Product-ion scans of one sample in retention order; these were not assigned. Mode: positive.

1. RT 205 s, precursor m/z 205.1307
97.0658/20
143.1164/16
165.0245/18
167.0918/13
187.1299/13
205.1288/100

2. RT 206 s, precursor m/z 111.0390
74.9750/62
87.0035/59
88.0237/100
91.0246/65
96.0052/65
97.0266/15
99.0111/90
102.0321/22
102.0642/49

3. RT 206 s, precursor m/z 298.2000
107.0872/38
111.0421/17
121.0996/18
123.0765/16
123.1118/19
129.0491/25
165.1011/28
167.1047/21
177.1159/27
193.1246/18
199.1269/35
205.1128/23
211.0746/26
221.1181/19
221.1979/30
223.1688/17
224.1645/28
238.9400/19
240.9786/20
242.1342/21
265.1423/34
274.9193/17
279.1346/21
279.1612/21
280.1453/17
281.1443/23
283.1713/20
298.1979/100

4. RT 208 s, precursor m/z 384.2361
102.9538/50
104.0460/80
110.0576/53
163.0817/93
165.0884/53
184.0696/53
202.1568/57
209.0894/66
221.1491/82
223.0854/69
223.1655/73
246.1599/55
258.1357/77
285.1720/73
290.2062/85
299.1125/72
301.1031/100
310.2053/81
311.0953/97
319.1056/62
333.1564/73
334.2168/69
348.7117/59
349.1796/54
351.1778/54
367.2726/72
382.2121/81
384.2371/96

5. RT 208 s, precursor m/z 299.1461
83.0897/66
95.0066/64
97.0619/72
99.0442/65
105.0399/75
109.1024/67
123.0810/80
124.0466/78
133.0681/64
133.0971/100
141.0029/82
143.1046/61
149.0728/64
151.1065/64
159.1228/75
175.1346/88
183.1026/70
189.1587/59
195.1717/59
206.1590/64
241.1114/71
254.0794/69
258.0590/58
263.1230/59
263.1649/63
265.1520/67
283.1558/67
291.1993/67

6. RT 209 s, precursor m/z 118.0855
117.9614/11
118.0218/12
118.0878/100
118.1222/12

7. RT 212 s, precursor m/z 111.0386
97.0307/26
98.5126/46
99.0107/27
99.5319/100
107.5184/25
109.0381/18

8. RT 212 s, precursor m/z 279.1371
109.0277/35
117.0669/33
149.0243/49
151.0478/5
151.0967/26
165.0475/21
173.1278/32
179.0871/31
190.0785/32
199.0764/40
201.0588/11
203.0907/37
207.0506/14
211.0749/38
218.1015/28
220.1113/25
223.0803/41
225.0901/40
226.0854/10
233.1281/31
234.1369/32
249.1413/48
261.1468/22
262.1340/37
279.1401/100

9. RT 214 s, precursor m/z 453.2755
89.0571/57
107.0872/69
114.0919/64
133.1048/94
140.0720/50
167.0687/76
173.0858/91
177.1291/56
183.0649/60
183.1025/61
191.1434/64
193.0832/100
213.1650/69
263.0875/71
293.0544/54
295.1545/51
307.1595/50
327.1530/47
383.8101/65
389.1721/69
407.0241/57
414.1876/68
415.0688/57
433.1924/61
435.2746/51
436.2597/50
437.2526/54
451.2662/99

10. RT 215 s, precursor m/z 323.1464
98.9590/8
111.0797/7
149.0630/6
158.0562/5
173.1302/6
183.1132/6
189.1176/11
199.0959/7
204.8878/6
207.1019/5
209.1122/6
235.0623/8
239.1243/6
242.1835/5
277.1419/5
280.1318/7
283.0039/6
289.1064/8
289.1689/8
291.2025/8
304.1253/8
306.1394/5
306.1707/8
307.1908/6
321.1399/6
321.1728/7
321.2789/6
323.1443/100

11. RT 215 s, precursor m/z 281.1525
80.9919/25
84.0765/42
100.0815/29
105.0704/32
107.0456/63
115.0537/28
121.0667/98
121.1061/48
135.0799/29
135.1215/35
144.8434/24
147.0794/43
157.0730/32
161.1150/43
176.0864/100
187.1104/51
190.0619/29
191.1020/13
194.1536/35
205.0813/41
221.0766/25
224.9925/54
229.1535/54
233.0520/50
245.1408/48
262.1306/53
263.1518/32
265.0968/34

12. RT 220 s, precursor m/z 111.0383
77.9975/49
87.0035/45
88.0214/100
90.0089/42
91.0264/50
96.0079/36
97.0261/52
99.0114/52
99.9126/35

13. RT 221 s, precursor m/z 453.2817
107.0502/23
146.0758/19
190.0619/22
195.0993/21
225.0820/9
226.1002/24
227.1357/29
237.1058/18
249.1443/20
292.0648/18
295.1169/25
297.0667/21
305.1698/23
323.1845/26
355.0472/24
366.1531/26
371.1533/15
383.0120/19
387.2371/22
387.8358/18
399.1845/18
415.2186/21
433.0103/19
434.2480/17
435.2677/18
441.2147/31
451.2508/65
453.2784/100

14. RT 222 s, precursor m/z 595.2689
107.0510/70
108.0558/22
131.0510/37
133.0505/39
147.0810/23
173.0576/34
187.1118/39
188.1187/26
189.1219/26
209.1525/21
213.1240/34
239.0874/22
243.1032/26
283.1656/100
295.1030/80
307.1677/100
308.1684/51
321.1328/22
325.1459/22
331.1698/28
343.1641/24
349.1782/83
361.1791/43
379.1902/72
380.1859/26
391.1952/28
397.1976/24
410.2003/26

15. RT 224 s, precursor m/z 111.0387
79.0182/53
98.0298/41
99.0137/100
100.0358/36

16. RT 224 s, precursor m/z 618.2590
173.0623/74
191.0444/65
204.1118/51
207.0505/54
267.1725/65
277.1487/69
280.0887/55
281.0710/74
291.2230/48
313.0689/58
314.0721/50
335.1769/58
336.1384/70
339.1447/61
343.1138/49
372.1115/60
397.2017/56
405.1732/50
439.0378/58
443.1712/58
464.0605/58
552.3302/63
571.2573/49
582.2283/53
615.1460/65
615.2357/100
615.2830/51
616.2424/91

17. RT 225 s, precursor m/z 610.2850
85.0271/48
133.0532/50
147.0819/48
175.0741/43
192.9506/43
233.0977/50
241.0743/58
251.1315/52
253.0885/47
270.1181/46
281.1533/89
293.0817/46
299.1654/97
300.1652/48
305.1422/44
306.1535/53
323.1546/45
347.1506/58
348.1637/100
377.1774/50
379.2011/45
395.1790/61
427.2014/47
440.0757/45
447.0551/47
450.2258/62
495.2741/50
574.2548/50

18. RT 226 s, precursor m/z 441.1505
109.1003/42
114.0962/37
115.0772/41
125.0583/30
153.0923/38
161.0621/29
185.1148/30
191.1379/31
209.1641/32
223.0913/31
225.1239/42
226.1481/54
280.1253/30
283.1211/39
285.1820/44
287.1561/29
295.1784/34
352.1615/43
367.2382/31
395.1600/40
395.2628/54
406.2425/30
409.1566/60
409.2129/42
417.1208/39
423.2414/38
439.2321/37
441.1569/100

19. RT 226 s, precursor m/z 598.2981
141.0667/81
164.0479/83
184.0702/61
225.0702/69
235.0746/76
253.1897/64
257.0253/87
281.0877/61
285.1183/64
297.1319/82
300.1551/60
333.1963/86
338.0510/100
345.1422/60
355.1223/65
375.1318/61
393.2220/99
409.1606/85
483.1823/68
503.1269/69
504.1486/67
537.0800/75
539.2613/71
586.4140/63
595.2035/65
595.3781/61
596.3923/61
598.2955/68

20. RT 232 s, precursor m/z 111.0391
87.0017/39
98.5112/100
99.0133/44
99.5300/96
106.5428/31
108.5331/37
108.5632/44
109.5140/34

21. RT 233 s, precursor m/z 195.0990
133.0934/11
136.0707/28
137.0603/26
137.0883/31
151.0747/30
163.1173/30
195.1016/100

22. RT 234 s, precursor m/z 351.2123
103.0789/23
126.0407/28
139.1137/23
151.1016/21
153.0923/27
168.1394/22
181.0505/30
185.1392/18
187.1136/15
189.1083/21
191.8394/10
193.1191/22
198.1323/30
207.0992/15
211.1353/11
233.1128/22
234.9893/23
236.0877/21
251.0464/25
279.8625/20
281.1877/20
317.1377/22
317.2069/14
335.1551/15
335.2170/16
349.1699/12
349.1982/21
351.2098/100

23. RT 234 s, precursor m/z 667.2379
179.0605/30
210.0909/41
237.1611/23
269.1845/21
279.0848/23
299.1744/27
309.1802/25
317.0811/27
350.1498/23
353.0686/21
357.0859/23
367.2192/22
391.0844/22
403.1391/22
437.2486/26
440.1488/27
441.1481/25
442.5145/22
451.2708/38
463.1618/20
501.2648/30
594.9368/37
611.3260/22
612.2258/22
631.4897/22
651.3768/27
653.2198/29
667.2288/100

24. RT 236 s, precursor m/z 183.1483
122.9552/21
130.9689/42
131.9742/67
137.0556/46
140.0367/53
141.9574/54
141.9795/31
143.1568/57
156.1380/88
159.9719/48
160.0545/24
160.9687/54
160.9940/33
165.0832/45
166.0014/34
167.1021/46
183.1469/100

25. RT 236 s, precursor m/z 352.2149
99.0243/91
107.0831/58
110.0534/58
113.1299/51
135.0776/24
152.1051/100
153.0874/75
168.1187/67
180.0754/69
213.1128/85
221.1447/42
237.8350/76
242.1372/100
245.1938/42
271.1613/79
277.2181/97
282.1518/60
331.2142/37
334.1694/19
335.1841/81
336.1857/87
350.2613/58
350.3804/34

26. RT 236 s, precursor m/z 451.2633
118.0864/62
119.0823/40
133.0864/39
137.0556/82
140.0720/41
160.0444/55
163.0690/44
189.0493/39
191.1048/36
211.0890/47
229.9909/38
231.1470/31
251.1283/43
251.1566/33
264.1203/32
270.0428/50
285.0913/33
287.1661/36
291.0160/32
299.1124/38
384.0905/41
390.2238/54
393.2338/37
415.1214/35
417.1801/46
417.2573/50
449.2504/100
451.2621/72

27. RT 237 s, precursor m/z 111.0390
88.0226/67
90.5267/78
98.5105/44
99.0109/100
99.5076/48
99.5294/47
99.7318/43
100.0278/53
108.5321/36

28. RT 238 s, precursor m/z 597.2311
91.1194/50
117.0905/55
125.0538/41
125.0916/47
133.1048/44
161.0650/53
163.0385/53
190.0674/40
209.0778/47
210.0764/40
251.0621/51
263.0874/47
265.0871/47
271.0663/43
292.0716/41
293.0955/46
299.1432/47
313.0477/44
331.1490/50
381.2254/39
417.1556/59
428.1344/53
428.2332/72
513.7368/46
520.0417/48
569.2017/41
574.5213/45
595.3384/100

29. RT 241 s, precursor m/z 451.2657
80.9471/18
99.0480/21
110.0742/19
125.1338/16
142.0979/24
156.0804/28
159.1176/23
175.0949/22
211.0947/18
217.1539/33
247.1493/25
251.1690/27
260.0137/18
261.1111/25
309.1310/18
311.1756/22
336.1782/24
354.2047/18
387.1625/18
393.2259/18
397.2490/20
406.3102/16
409.3292/16
417.2625/23
431.2248/21
433.2457/18
436.2842/23
451.2687/100

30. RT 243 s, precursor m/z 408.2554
87.0425/39
99.0461/48
144.1098/37
157.0905/46
175.1213/75
185.1337/40
190.1168/50
213.1215/49
217.1379/48
220.0669/41
225.0791/49
227.9484/37
231.1177/42
233.1583/64
247.1214/34
247.1487/46
252.9208/37
265.0321/34
310.1631/43
317.1270/40
327.0846/50
333.0801/34
346.1067/38
356.2177/54
361.9504/35
364.2460/37
373.2159/100
374.2226/90

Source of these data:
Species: Homo sapiens
Acquired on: maXis
Clinical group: healthy
Method: C18 positive ESI, maXis Q-TOF
Treatment: personal products resumed
Material: skin swab, Arm
Time: week 8.5
Project: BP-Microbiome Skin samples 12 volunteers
